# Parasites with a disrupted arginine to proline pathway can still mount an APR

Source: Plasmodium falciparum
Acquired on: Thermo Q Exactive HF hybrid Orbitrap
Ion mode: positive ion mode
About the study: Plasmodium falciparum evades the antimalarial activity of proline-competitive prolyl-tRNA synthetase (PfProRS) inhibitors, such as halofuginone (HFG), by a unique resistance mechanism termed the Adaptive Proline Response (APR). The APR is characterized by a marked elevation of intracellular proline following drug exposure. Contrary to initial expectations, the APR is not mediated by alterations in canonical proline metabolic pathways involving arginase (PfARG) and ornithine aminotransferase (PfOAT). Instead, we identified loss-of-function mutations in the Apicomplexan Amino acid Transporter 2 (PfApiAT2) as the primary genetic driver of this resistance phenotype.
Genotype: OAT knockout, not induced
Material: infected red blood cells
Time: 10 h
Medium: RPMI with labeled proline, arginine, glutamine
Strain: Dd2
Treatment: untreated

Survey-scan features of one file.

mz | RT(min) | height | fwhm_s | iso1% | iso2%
81.617 | 6.85 | 1.9e6 | 3 | - | -
718.537 | 6.85 | 1.6e6 | 3 | 41 | -
754.535 | 6.85 | 1.4e6 | 5 | 44 | -
81.729 | 6.85 | 8.2e5 | 3 | - | -
81.729 | 6.85 | 5.3e5 | 3 | - | -
183.640 | 6.85 | 4.9e5 | 3 | 12 | -
183.643 | 6.85 | 3.5e5 | 3 | 17 | -
81.618 | 6.85 | 1.1e6 | 2 | - | -
774.563 | 6.85 | 6.0e5 | 4 | 59 | -
102.128 | 6.85 | 1.0e6 | 3 | - | -
728.521 | 6.85 | 9.2e5 | 4 | 45 | -
216.085 | 6.86 | 6.1e5 | 2 | - | -
118.065 | 6.86 | 4.7e5 | 11 | - | -
742.536 | 6.86 | 4.6e5 | 4 | 54 | -
196.170 | 6.86 | 2.5e6 | 5 | - | -
704.521 | 6.87 | 2.3e6 | 3 | 39 | -
258.169 | 6.87 | 1.0e6 | 5 | - | -
172.133 | 6.87 | 3.9e5 | 4 | - | -
174.136 | 6.89 | 7.6e5 | 1 | - | -
371.326 | 6.89 | 1.3e6 | 3 | 24 | -
74.096 | 6.89 | 1.2e6 | 4 | - | -
393.308 | 6.89 | 5.6e5 | 5 | 24 | -
174.136 | 6.89 | 3.2e6 | 1 | 21 | -
143.118 | 6.89 | 7.3e5 | 1 | 9 | -
158.027 | 6.90 | 1.2e6 | 1 | - | -
138.128 | 6.90 | 7.9e5 | 1 | - | -
216.085 | 6.90 | 7.7e5 | 2 | - | -
173.130 | 6.90 | 5.9e5 | 1 | - | -
141.000 | 6.90 | 5.4e5 | 8 | - | -
158.027 | 6.91 | 1.5e6 | 1 | - | -
118.065 | 6.91 | 4.8e5 | 3 | - | -
143.118 | 6.92 | 7.7e5 | 4 | - | -
776.578 | 6.92 | 4.1e5 | 8 | - | -
127.125 | 6.92 | 1.2e6 | 1 | - | -
678.505 | 6.92 | 5.4e5 | 3 | 39 | -
101.071 | 6.93 | 1.6e6 | 3 | - | -
166.086 | 6.93 | 1.4e6 | 2 | 11 | -
144.982 | 6.93 | 4.2e5 | 7 | 5 | -
301.284 | 6.93 | 3.8e5 | 3 | - | -
100.076 | 6.94 | 2.2e6 | 2 | - | -
